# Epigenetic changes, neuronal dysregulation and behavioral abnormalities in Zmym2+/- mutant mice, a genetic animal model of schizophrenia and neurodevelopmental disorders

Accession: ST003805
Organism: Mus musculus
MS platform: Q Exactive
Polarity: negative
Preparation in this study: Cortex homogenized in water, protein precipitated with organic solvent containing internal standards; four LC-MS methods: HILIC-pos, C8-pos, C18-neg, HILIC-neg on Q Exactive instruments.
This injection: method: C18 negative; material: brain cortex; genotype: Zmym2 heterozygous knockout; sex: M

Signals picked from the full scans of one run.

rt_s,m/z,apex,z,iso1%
920,130.041,8.1e5,-,-
920,157.052,6.0e5,-,-
920,172.062,5.5e5,-,-
920,213.089,4.2e5,-,-
920,171.067,3.9e5,-,-
920,120.057,2.9e5,-,-
921,331.264,2.0e6,1,22
922,133.999,1.6e6,-,-
923,146.011,2.0e6,-,-
923,133.999,1.8e6,-,-
923,150.013,4.5e5,-,-
927,106.041,2.5e6,-,-
927,146.011,2.2e6,-,-
927,133.999,1.8e6,-,-
927,149.989,8.6e5,-,-
927,109.000,4.2e5,-,-
928,133.999,2.1e6,-,-
928,150.013,5.2e5,-,-
928,131.036,4.0e5,-,-
928,146.966,2.5e6,-,-
928,110.007,2.2e6,-,-
928,150.008,3.6e5,-,-
929,149.974,3.6e5,-,-
929,134.895,1.4e6,-,-
929,158.975,3.9e5,-,-
929,181.984,3.1e5,-,-
930,146.966,2.5e6,-,-
930,161.913,8.3e5,-,-
930,243.899,7.6e5,-,-
930,187.973,6.5e5,-,-
930,109.000,3.6e5,-,-
930,182.977,3.0e5,-,-
930,134.894,1.5e6,-,-
930,107.036,1.5e6,-,-
930,131.036,5.4e5,-,-
930,83.025,4.4e5,-,-
930,146.011,2.7e6,-,-
930,110.007,2.4e6,-,-
930,133.999,2.4e6,-,-
930,150.991,1.8e6,-,-
930,79.957,4.9e5,-,-
930,109.001,3.9e5,-,-
932,212.075,2.3e6,-,-
932,110.007,2.1e6,-,-
933,131.036,3.5e5,-,-
934,149.989,1.1e6,-,-
934,149.986,4.3e5,-,-
934,107.036,1.2e6,-,-
936,133.999,1.7e6,-,-
936,109.000,3.5e5,-,-
936,94.004,2.9e5,-,-
936,110.008,1.8e6,-,-
936,150.013,4.3e5,-,-
937,131.036,3.1e5,-,-
937,134.895,7.6e5,-,-
938,283.137,4.6e5,1,25
938,145.052,1.3e6,-,-
938,149.988,1.2e6,-,-
938,83.025,8.8e5,-,-
938,133.052,6.8e5,-,-
938,157.052,6.4e5,-,-
938,92.025,6.1e5,-,-
938,130.041,6.1e5,-,-
938,134.036,3.2e5,-,-
939,156.012,2.9e5,-,-
939,146.966,1.4e6,-,-
940,109.001,4.8e5,-,-
941,133.999,2.3e6,-,-
942,213.078,3.0e5,-,-
942,79.957,5.0e5,-,-
942,819.549,1.3e6,1,51
942,265.147,5.6e5,1,13
943,90.009,1.8e6,-,-
943,145.052,1.4e6,-,-
943,107.044,1.1e6,-,-
943,83.025,9.6e5,-,-
943,130.041,6.8e5,-,-
943,109.001,3.8e5,-,-
943,150.006,3.1e5,-,-
943,149.975,4.9e5,-,-
945,124.971,6.4e5,-,-
945,109.000,4.8e5,-,-
945,140.986,4.0e5,-,-
945,123.979,3.4e5,-,-
946,134.894,1.8e6,-,-
946,107.036,1.2e6,-,-
947,150.014,5.4e5,-,-
948,212.075,2.3e6,-,-
948,106.041,9.8e5,-,-
948,107.036,4.2e5,-,-
948,149.975,6.9e5,-,-
948,134.894,2.5e6,-,-
948,133.999,2.4e6,-,-
948,131.036,1.1e6,-,-
948,150.008,4.9e5,-,-
948,79.957,4.6e5,-,-
948,130.041,3.8e5,-,-
950,212.075,2.7e6,-,-
950,79.957,3.2e5,-,-
951,107.036,9.3e5,-,-
951,146.976,6.7e5,-,-
951,109.000,4.7e5,-,-
951,109.001,4.5e5,-,-
951,202.965,3.5e5,-,-
951,134.894,2.7e6,-,-
951,133.999,2.5e6,-,-
951,188.986,1.0e6,-,-
951,131.036,3.9e5,-,-
952,109.000,4.0e5,-,-
952,134.894,2.5e6,-,-
952,135.895,3.1e5,-,-
953,149.976,6.9e5,-,-
953,150.015,3.7e5,-,-
953,149.974,5.7e5,-,-
953,107.036,5.3e5,-,-
953,149.981,3.8e5,-,-
953,140.986,3.8e5,-,-
954,90.009,1.1e6,-,-
954,131.036,1.0e6,-,-
954,145.052,4.6e5,-,-
954,83.025,3.6e5,-,-
954,149.945,3.4e5,-,-
954,133.052,3.3e5,-,-
954,130.041,2.8e5,-,-
955,109.000,5.4e5,-,-
955,79.957,5.2e5,-,-
955,222.991,4.1e5,-,-
955,150.015,3.9e5,-,-
956,150.021,3.3e5,-,-
956,150.011,7.6e5,-,-
957,149.980,4.2e5,-,-
957,79.957,4.1e5,-,-
957,110.008,2.7e6,1,3
957,109.001,5.0e5,-,-
957,149.973,4.5e5,-,-
958,212.075,1.8e6,-,-
958,135.895,4.3e5,-,-
959,149.972,3.8e5,-,-
959,417.170,2.8e5,-,-
959,212.075,2.1e6,-,-
960,106.041,2.1e6,-,-
960,149.968,5.3e5,-,-
960,150.019,3.5e5,-,-
960,149.988,1.9e6,-,-
960,149.975,7.4e5,-,-
960,162.970,2.0e6,-,-
961,190.957,2.9e5,-,-
961,149.988,2.3e6,-,-
961,150.012,1.2e6,-,-
961,110.001,5.5e5,-,-
961,109.015,3.0e5,-,-
962,150.008,6.9e5,-,-
962,149.945,4.2e5,-,-
963,111.008,4.4e5,-,-
963,249.976,7.6e5,-,-
963,137.983,3.6e5,-,-
963,79.957,4.2e5,-,-
964,136.891,1.8e6,-,-
964,135.971,5.6e5,-,-
964,176.950,2.8e6,-,-
964,118.005,1.8e6,-,-
964,205.000,8.9e5,-,-
964,85.999,7.0e5,-,-
964,150.241,5.3e5,-,-
964,174.005,3.7e5,-,-
964,94.004,6.8e5,-,-
964,147.014,5.3e5,-,-
965,212.075,2.1e6,-,-
965,148.999,3.2e5,-,-
965,249.970,2.9e5,-,-
966,149.989,2.9e6,-,-
966,149.981,8.5e5,-,-
966,109.000,5.9e5,-,-
966,93.009,3.1e5,-,-
966,137.994,2.9e5,-,-
966,149.989,2.6e6,-,-
966,151.998,2.5e6,-,-
966,149.975,1.2e6,-,-
966,109.001,5.8e5,-,-
966,131.036,4.4e5,-,-
966,121.004,4.2e5,-,-
966,137.892,3.2e5,-,-
966,161.994,7.2e5,-,-
966,126.970,7.0e5,-,-
966,132.900,4.0e5,-,-
966,136.891,2.3e6,-,-
966,150.004,1.0e6,-,-
966,198.005,8.7e5,-,-
966,122.996,3.5e5,-,-
967,212.075,2.4e6,-,-
967,170.010,1.4e6,-,-
967,150.010,5.0e5,-,-
967,309.152,3.5e5,-,-
967,173.994,4.1e5,-,-
968,97.988,3.8e5,-,-
968,150.018,3.7e5,-,-
969,299.148,2.9e6,1,17
969,129.970,5.5e5,-,-
969,150.043,4.8e5,-,-
969,116.928,2.3e6,-,-
